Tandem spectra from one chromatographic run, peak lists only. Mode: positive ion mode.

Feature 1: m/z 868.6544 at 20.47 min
| mass | intensity |
| :--- | :--- |
| 504.466 | 1152 |
| 506.485 | 789 |
| 526.429 | 1440 |
| 782.866 | 632 |
| 783.683 | 9999 |
| 808.739 | 6770 |
| 809.671 | 1742 |
| 810.741 | 7405 |
| 832.750 | 1068 |
| 850.704 | 869 |

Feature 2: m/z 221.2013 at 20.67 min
| mass | intensity |
| :--- | :--- |
| 125.161 | 785 |
| 133.111 | 1089 |
| 161.107 | 2715 |
| 162.179 | 1309 |
| 163.158 | 1751 |
| 165.201 | 1327 |
| 177.099 | 770 |
| 193.200 | 1374 |
| 203.136 | 9999 |
| 204.199 | 3824 |

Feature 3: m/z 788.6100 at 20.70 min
| mass | intensity |
| :--- | :--- |
| 184.052 | 9999 |
| 185.021 | 2776 |
| 186.028 | 843 |
| 729.673 | 389 |
| 745.594 | 313 |
| 788.603 | 1871 |

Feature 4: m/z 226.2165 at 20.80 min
| mass | intensity |
| :--- | :--- |
| 86.106 | 9356 |
| 100.113 | 9999 |
| 123.153 | 2446 |
| 141.084 | 6068 |
| 150.142 | 3336 |
| 166.108 | 9178 |
| 168.156 | 2105 |
| 208.168 | 3838 |
| 209.217 | 1352 |

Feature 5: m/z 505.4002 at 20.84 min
| mass | intensity |
| :--- | :--- |
| 417.302 | 1891 |
| 445.143 | 3622 |
| 446.401 | 1579 |
| 447.237 | 3728 |
| 449.414 | 1812 |
| 459.434 | 1990 |
| 487.259 | 9584 |
| 488.341 | 6615 |
| 496.818 | 9999 |
| 497.451 | 3509 |

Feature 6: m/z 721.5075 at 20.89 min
| mass | intensity |
| :--- | :--- |
| 184.179 | 9999 |
| 519.323 | 4138 |
| 537.366 | 4021 |
| 591.566 | 5810 |
| 593.743 | 5093 |
| 617.461 | 5913 |
| 663.593 | 7958 |
| 685.787 | 5964 |
| 703.114 | 7101 |
| 704.648 | 6183 |

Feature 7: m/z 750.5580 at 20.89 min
| mass | intensity |
| :--- | :--- |
| 184.074 | 9999 |
| 185.077 | 2385 |
| 186.078 | 1115 |

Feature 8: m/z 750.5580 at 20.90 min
| mass | intensity |
| :--- | :--- |
| 184.044 | 9999 |
| 185.062 | 2506 |
| 186.020 | 586 |
| 364.347 | 1027 |
| 625.684 | 344 |
| 626.596 | 801 |
| 663.540 | 2162 |
| 732.581 | 559 |

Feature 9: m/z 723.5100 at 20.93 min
| mass | intensity |
| :--- | :--- |
| 599.547 | 1202 |
| 663.459 | 5278 |
| 664.543 | 9999 |
| 705.650 | 1236 |
| 706.616 | 1328 |

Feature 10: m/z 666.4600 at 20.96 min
| mass | intensity |
| :--- | :--- |
| 440.205 | 626 |
| 441.210 | 1028 |
| 442.214 | 944 |
| 496.270 | 3388 |
| 497.273 | 9721 |
| 498.276 | 9999 |
| 552.326 | 1055 |
| 553.336 | 5185 |
| 554.338 | 9691 |
| 610.402 | 3044 |

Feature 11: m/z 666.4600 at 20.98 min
| mass | intensity |
| :--- | :--- |
| 553.417 | 674 |
| 554.415 | 1100 |
| 608.560 | 461 |
| 609.629 | 4226 |
| 610.480 | 9999 |

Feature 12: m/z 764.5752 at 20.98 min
| mass | intensity |
| :--- | :--- |
| 102.128 | 9999 |
| 184.074 | 931 |

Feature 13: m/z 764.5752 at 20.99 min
| mass | intensity |
| :--- | :--- |
| 184.159 | 345 |
| 378.285 | 787 |
| 404.400 | 315 |
| 663.562 | 1085 |
| 704.557 | 225 |
| 728.688 | 284 |
| 745.699 | 290 |
| 746.570 | 530 |
| 747.634 | 313 |
| 764.569 | 9999 |

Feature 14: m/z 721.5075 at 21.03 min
| mass | intensity |
| :--- | :--- |
| 184.069 | 9999 |
| 295.223 | 3352 |
| 453.383 | 6749 |
| 459.324 | 4020 |
| 553.615 | 3306 |
| 633.410 | 3717 |
| 661.377 | 4591 |
| 677.489 | 4628 |
| 694.975 | 4157 |
| 704.534 | 5889 |

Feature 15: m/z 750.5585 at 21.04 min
| mass | intensity |
| :--- | :--- |
| 184.074 | 9999 |
| 185.077 | 1662 |
| 186.080 | 320 |

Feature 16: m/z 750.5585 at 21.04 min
| mass | intensity |
| :--- | :--- |
| 184.145 | 9999 |
| 185.082 | 2226 |
| 609.488 | 1292 |
| 625.657 | 1110 |
| 626.685 | 1059 |
| 663.531 | 2283 |
| 690.438 | 866 |
| 692.503 | 1594 |
| 707.518 | 1737 |
| 732.717 | 1819 |

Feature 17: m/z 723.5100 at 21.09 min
| mass | intensity |
| :--- | :--- |
| 184.077 | 3240 |
| 185.180 | 1249 |
| 599.601 | 3371 |
| 638.192 | 954 |
| 663.449 | 6422 |
| 664.532 | 7543 |
| 665.577 | 2307 |
| 704.741 | 1883 |
| 705.668 | 9999 |
| 706.535 | 7909 |

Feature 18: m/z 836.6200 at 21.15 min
| mass | intensity |
| :--- | :--- |
| 184.022 | 9999 |
| 652.585 | 933 |
| 653.596 | 693 |
| 775.607 | 654 |
| 776.584 | 8051 |
| 777.559 | 5629 |

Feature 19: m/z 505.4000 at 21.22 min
| mass | intensity |
| :--- | :--- |
| 375.233 | 442 |
| 431.154 | 440 |
| 445.226 | 1359 |
| 447.333 | 1522 |
| 459.469 | 612 |
| 460.823 | 462 |
| 487.316 | 4148 |
| 488.237 | 3305 |
| 496.927 | 3942 |
| 505.404 | 9999 |

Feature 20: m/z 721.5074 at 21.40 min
| mass | intensity |
| :--- | :--- |
| 184.046 | 7963 |
| 185.036 | 567 |
| 435.079 | 390 |
| 635.893 | 476 |
| 647.420 | 488 |
| 661.375 | 1106 |
| 663.466 | 772 |
| 703.506 | 1055 |
| 704.577 | 714 |
| 721.501 | 9999 |

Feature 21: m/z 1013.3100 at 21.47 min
| mass | intensity |
| :--- | :--- |
| 281.130 | 785 |
| 355.023 | 1400 |
| 356.034 | 984 |
| 371.091 | 749 |
| 429.048 | 2912 |
| 430.141 | 2376 |
| 503.049 | 3325 |
| 504.203 | 2204 |
| 964.059 | 9999 |
| 978.202 | 1692 |

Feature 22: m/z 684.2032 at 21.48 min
| mass | intensity |
| :--- | :--- |
| 149.045 | 2878 |
| 221.085 | 4604 |
| 225.043 | 2751 |
| 281.052 | 1887 |
| 285.010 | 1739 |
| 341.019 | 9999 |
| 355.071 | 6811 |
| 359.029 | 7240 |
| 400.985 | 1654 |
| 429.090 | 4096 |

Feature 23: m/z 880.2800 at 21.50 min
| mass | intensity |
| :--- | :--- |
| 163.061 | 443 |
| 223.064 | 357 |
| 237.080 | 9999 |
| 238.080 | 2423 |
| 239.076 | 2132 |
| 311.098 | 603 |

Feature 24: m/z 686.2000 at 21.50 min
| mass | intensity |
| :--- | :--- |
| 149.045 | 5541 |
| 221.085 | 7197 |
| 225.043 | 4438 |
| 341.018 | 9999 |
| 342.019 | 5976 |
| 343.016 | 9335 |
| 355.071 | 5400 |
| 357.069 | 5537 |
| 359.029 | 7099 |
| 361.027 | 6865 |

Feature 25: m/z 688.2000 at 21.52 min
| mass | intensity |
| :--- | :--- |
| 343.007 | 1339 |
| 356.166 | 751 |
| 357.056 | 2013 |
| 358.104 | 1136 |
| 359.071 | 1217 |
| 429.100 | 1482 |
| 430.132 | 2700 |
| 431.107 | 9999 |
| 432.105 | 5659 |
| 433.077 | 8647 |

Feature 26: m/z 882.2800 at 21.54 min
| mass | intensity |
| :--- | :--- |
| 163.061 | 398 |
| 223.064 | 310 |
| 237.080 | 9999 |
| 238.080 | 4187 |
| 239.076 | 5478 |
| 240.077 | 968 |
| 311.098 | 407 |
| 313.094 | 564 |

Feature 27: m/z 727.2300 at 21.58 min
| mass | intensity |
| :--- | :--- |
| 423.271 | 3149 |
| 551.466 | 1677 |
| 667.449 | 2386 |
| 682.808 | 1965 |
| 683.631 | 3850 |
| 698.523 | 2214 |
| 708.804 | 2680 |
| 709.643 | 7199 |
| 710.614 | 9999 |
| 718.212 | 2183 |

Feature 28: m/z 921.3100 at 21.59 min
| mass | intensity |
| :--- | :--- |
| 506.451 | 665 |
| 554.498 | 2727 |
| 835.677 | 6469 |
| 836.614 | 2434 |
| 860.709 | 9999 |
| 861.669 | 7480 |
| 862.708 | 4394 |
| 863.668 | 1362 |
| 903.517 | 3637 |
| 904.841 | 1184 |

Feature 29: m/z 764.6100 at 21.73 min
| mass | intensity |
| :--- | :--- |
| 184.053 | 9999 |
| 185.023 | 2488 |
| 186.018 | 635 |

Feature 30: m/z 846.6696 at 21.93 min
| mass | intensity |
| :--- | :--- |
| 309.283 | 2324 |
| 504.416 | 9298 |
| 506.526 | 2236 |
| 705.779 | 5397 |
| 758.118 | 2614 |
| 787.738 | 6124 |
| 788.761 | 9999 |
| 810.819 | 4293 |
| 828.710 | 4431 |
| 829.712 | 3478 |

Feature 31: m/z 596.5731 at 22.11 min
| mass | intensity |
| :--- | :--- |
| 94.957 | 8175 |
| 102.109 | 7630 |
| 108.851 | 7186 |
| 114.109 | 7567 |
| 174.167 | 6882 |
| 403.370 | 8004 |
| 428.832 | 6784 |
| 486.337 | 9999 |
| 497.909 | 7556 |

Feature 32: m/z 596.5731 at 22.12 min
| mass | intensity |
| :--- | :--- |
| 466.780 | 923 |
| 467.392 | 1887 |
| 523.500 | 4295 |
| 536.362 | 1306 |
| 537.484 | 1241 |
| 538.436 | 1760 |
| 561.223 | 1199 |
| 570.727 | 880 |
| 578.396 | 3629 |
| 579.448 | 9999 |

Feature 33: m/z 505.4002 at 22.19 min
| mass | intensity |
| :--- | :--- |
| 277.233 | 328 |
| 445.306 | 1271 |
| 446.138 | 374 |
| 447.202 | 1113 |
| 461.243 | 453 |
| 487.512 | 2973 |
| 488.377 | 1880 |
| 496.882 | 3322 |
| 497.508 | 670 |
| 505.404 | 9999 |

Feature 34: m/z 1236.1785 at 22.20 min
| mass | intensity |
| :--- | :--- |
| 1099.232 | 726 |
| 1100.094 | 2037 |
| 1114.146 | 1943 |
| 1129.865 | 7114 |
| 1188.013 | 9999 |
| 1202.104 | 4235 |
| 1203.488 | 511 |
| 1204.179 | 2541 |
| 1219.020 | 644 |
| 1220.049 | 5786 |

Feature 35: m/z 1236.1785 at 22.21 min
| mass | intensity |
| :--- | :--- |
| 1025.264 | 657 |
| 1099.029 | 2165 |
| 1113.256 | 2885 |
| 1129.074 | 7377 |
| 1187.042 | 9999 |
| 1201.109 | 5839 |
| 1202.524 | 748 |
| 1203.251 | 1963 |
| 1218.519 | 1771 |
| 1219.205 | 5112 |

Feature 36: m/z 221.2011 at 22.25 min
| mass | intensity |
| :--- | :--- |
| 133.174 | 945 |
| 159.093 | 516 |
| 162.079 | 2304 |
| 163.204 | 1250 |
| 167.068 | 584 |
| 179.156 | 2145 |
| 179.910 | 573 |
| 193.195 | 1461 |
| 203.226 | 9999 |
| 204.131 | 2868 |

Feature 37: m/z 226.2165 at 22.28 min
| mass | intensity |
| :--- | :--- |
| 86.091 | 9999 |
| 100.062 | 9093 |
| 123.075 | 2030 |
| 141.101 | 4914 |
| 150.175 | 1836 |
| 166.123 | 8022 |
| 167.203 | 8036 |
| 168.153 | 3105 |
| 208.199 | 2783 |
| 209.168 | 1039 |

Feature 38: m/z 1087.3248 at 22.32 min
| mass | intensity |
| :--- | :--- |
| 938.513 | 1763 |
| 970.634 | 1545 |
| 1002.988 | 1908 |
| 1004.087 | 1932 |
| 1006.634 | 1112 |
| 1028.023 | 2250 |
| 1052.209 | 1499 |
| 1055.216 | 9999 |
| 1070.415 | 2805 |
| 1071.096 | 6308 |

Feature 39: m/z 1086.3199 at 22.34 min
| mass | intensity |
| :--- | :--- |
| 936.377 | 2197 |
| 960.545 | 1588 |
| 997.847 | 1443 |
| 1001.396 | 4010 |
| 1004.591 | 1424 |
| 1026.754 | 1807 |
| 1037.188 | 1557 |
| 1053.131 | 9999 |
| 1068.464 | 5222 |
| 1069.264 | 8083 |

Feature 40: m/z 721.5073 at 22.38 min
| mass | intensity |
| :--- | :--- |
| 184.074 | 9999 |
| 284.819 | 2584 |
| 374.933 | 2498 |
| 397.440 | 2430 |
| 441.438 | 2613 |
| 456.317 | 2537 |
| 550.981 | 2997 |
| 656.055 | 2478 |

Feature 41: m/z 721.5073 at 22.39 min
| mass | intensity |
| :--- | :--- |
| 531.410 | 2398 |
| 573.516 | 2170 |
| 633.169 | 2038 |
| 636.064 | 3165 |
| 661.508 | 6674 |
| 663.479 | 2210 |
| 685.644 | 2950 |
| 702.942 | 3737 |
| 703.661 | 9999 |
| 704.686 | 3878 |

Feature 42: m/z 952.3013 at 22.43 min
| mass | intensity |
| :--- | :--- |
| 237.119 | 1261 |
| 681.256 | 445 |
| 902.429 | 1017 |
| 903.357 | 9999 |

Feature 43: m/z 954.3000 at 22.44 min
| mass | intensity |
| :--- | :--- |
| 163.061 | 458 |
| 223.064 | 556 |
| 237.080 | 9999 |
| 238.080 | 2500 |
| 239.076 | 1926 |
| 311.098 | 543 |

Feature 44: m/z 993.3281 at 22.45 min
| mass | intensity |
| :--- | :--- |
| 771.151 | 556 |
| 817.074 | 416 |
| 831.110 | 2800 |
| 905.038 | 9999 |
| 907.646 | 432 |
| 932.694 | 480 |
| 935.700 | 475 |
| 975.044 | 1000 |
| 975.855 | 1440 |
| 976.823 | 529 |

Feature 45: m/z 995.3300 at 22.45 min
| mass | intensity |
| :--- | :--- |
| 832.600 | 618 |
| 833.257 | 1420 |
| 905.335 | 386 |
| 906.219 | 1210 |
| 907.279 | 9999 |
| 909.824 | 650 |
| 934.683 | 379 |
| 937.856 | 466 |
| 977.064 | 484 |
| 978.132 | 593 |

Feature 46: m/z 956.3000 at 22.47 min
| mass | intensity |
| :--- | :--- |
| 163.061 | 518 |
| 223.065 | 505 |
| 237.080 | 9999 |
| 238.081 | 4089 |
| 239.076 | 5112 |
| 240.078 | 926 |
| 241.072 | 400 |
| 311.097 | 442 |
| 313.096 | 317 |

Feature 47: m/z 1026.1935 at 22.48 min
| mass | intensity |
| :--- | :--- |
| 149.045 | 6381 |
| 221.085 | 4765 |
| 400.985 | 2590 |
| 460.952 | 3010 |
| 534.971 | 3515 |
| 594.938 | 4782 |
| 654.905 | 2961 |
| 674.522 | 2602 |
| 728.924 | 9999 |
| 742.977 | 2475 |

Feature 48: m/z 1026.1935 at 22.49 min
| mass | intensity |
| :--- | :--- |
| 771.521 | 376 |
| 772.551 | 1100 |
| 905.080 | 1691 |
| 993.126 | 9999 |
| 1008.522 | 473 |
| 1009.174 | 2095 |

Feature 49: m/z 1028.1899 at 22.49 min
| mass | intensity |
| :--- | :--- |
| 147.066 | 2434 |
| 149.045 | 8339 |
| 221.085 | 5200 |
| 400.985 | 2395 |
| 594.937 | 2612 |
| 596.939 | 3535 |
| 656.904 | 2737 |
| 728.923 | 2883 |
| 729.926 | 4179 |
| 730.922 | 9999 |

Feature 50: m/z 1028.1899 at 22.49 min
| mass | intensity |
| :--- | :--- |
| 906.077 | 335 |
| 907.113 | 1448 |
| 994.292 | 2418 |
| 995.164 | 9999 |
| 1010.247 | 809 |
| 1011.159 | 2534 |

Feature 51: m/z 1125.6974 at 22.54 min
| mass | intensity |
| :--- | :--- |
| 771.618 | 763 |
| 772.539 | 792 |
| 841.409 | 946 |
| 899.480 | 2318 |
| 955.559 | 7170 |
| 1011.596 | 9999 |
| 1040.909 | 405 |
| 1067.724 | 4028 |
| 1108.847 | 412 |

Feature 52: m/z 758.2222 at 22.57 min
| mass | intensity |
| :--- | :--- |
| 147.066 | 1616 |
| 149.045 | 5795 |
| 221.085 | 4580 |
| 225.043 | 2624 |
| 281.052 | 9999 |
| 299.062 | 6450 |
| 341.018 | 7177 |
| 355.070 | 4426 |
| 359.029 | 4829 |
| 415.037 | 5390 |

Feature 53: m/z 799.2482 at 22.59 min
| mass | intensity |
| :--- | :--- |
| 133.163 | 1097 |
| 184.074 | 9999 |
| 215.814 | 823 |
| 236.287 | 1002 |
| 318.663 | 915 |
| 507.137 | 941 |
| 724.923 | 1175 |

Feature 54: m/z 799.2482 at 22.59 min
| mass | intensity |
| :--- | :--- |
| 184.024 | 9999 |
| 267.264 | 561 |
| 547.502 | 2000 |
| 657.659 | 1059 |
| 658.624 | 634 |
| 738.705 | 1355 |
| 739.677 | 5579 |
| 740.690 | 1761 |
| 780.906 | 1854 |
| 781.767 | 3104 |

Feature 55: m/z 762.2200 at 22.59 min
| mass | intensity |
| :--- | :--- |
| 281.051 | 6723 |
| 282.030 | 5800 |
| 283.027 | 7460 |
| 430.099 | 3088 |
| 431.115 | 5844 |
| 432.074 | 4025 |
| 504.140 | 4045 |
| 505.120 | 9999 |
| 506.121 | 8769 |
| 507.093 | 6000 |

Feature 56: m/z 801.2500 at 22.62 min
| mass | intensity |
| :--- | :--- |
| 184.118 | 9999 |
| 185.093 | 1480 |
| 549.332 | 2604 |
| 566.209 | 1048 |
| 645.775 | 1151 |
| 741.595 | 976 |
| 765.918 | 1145 |
| 782.796 | 3364 |
| 783.897 | 1232 |
| 792.186 | 1180 |

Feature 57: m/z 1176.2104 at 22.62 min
| mass | intensity |
| :--- | :--- |
| 1039.366 | 564 |
| 1040.150 | 3181 |
| 1054.336 | 1127 |
| 1070.265 | 1118 |
| 1127.320 | 659 |
| 1128.229 | 4414 |
| 1141.052 | 752 |
| 1142.232 | 9999 |
| 1144.107 | 1560 |
| 1160.238 | 889 |

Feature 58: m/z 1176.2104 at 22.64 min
| mass | intensity |
| :--- | :--- |
| 951.041 | 1036 |
| 965.188 | 1210 |
| 1039.133 | 6923 |
| 1053.215 | 1077 |
| 1069.321 | 998 |
| 1126.566 | 838 |
| 1127.188 | 6401 |
| 1141.200 | 9999 |
| 1143.191 | 1764 |
| 1158.921 | 1720 |

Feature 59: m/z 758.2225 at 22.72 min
| mass | intensity |
| :--- | :--- |
| 149.045 | 5908 |
| 221.085 | 4768 |
| 225.044 | 2824 |
| 281.052 | 9999 |
| 299.062 | 6332 |
| 341.019 | 6938 |
| 355.071 | 4502 |
| 359.030 | 4794 |
| 415.038 | 5405 |
| 429.090 | 1649 |

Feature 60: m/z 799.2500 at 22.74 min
| mass | intensity |
| :--- | :--- |
| 184.022 | 9999 |
| 547.433 | 810 |
| 563.392 | 303 |
| 657.601 | 1485 |
| 658.600 | 1527 |
| 738.731 | 306 |
| 739.639 | 2437 |
| 740.688 | 790 |
| 780.975 | 435 |
| 781.726 | 2967 |

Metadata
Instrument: LTQ Velos ETD
Preparation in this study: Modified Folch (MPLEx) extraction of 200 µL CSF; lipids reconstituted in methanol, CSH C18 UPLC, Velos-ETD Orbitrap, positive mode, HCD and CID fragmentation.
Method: lipidomics LC-MS/MS positive mode
Run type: pooled QC
Dataset: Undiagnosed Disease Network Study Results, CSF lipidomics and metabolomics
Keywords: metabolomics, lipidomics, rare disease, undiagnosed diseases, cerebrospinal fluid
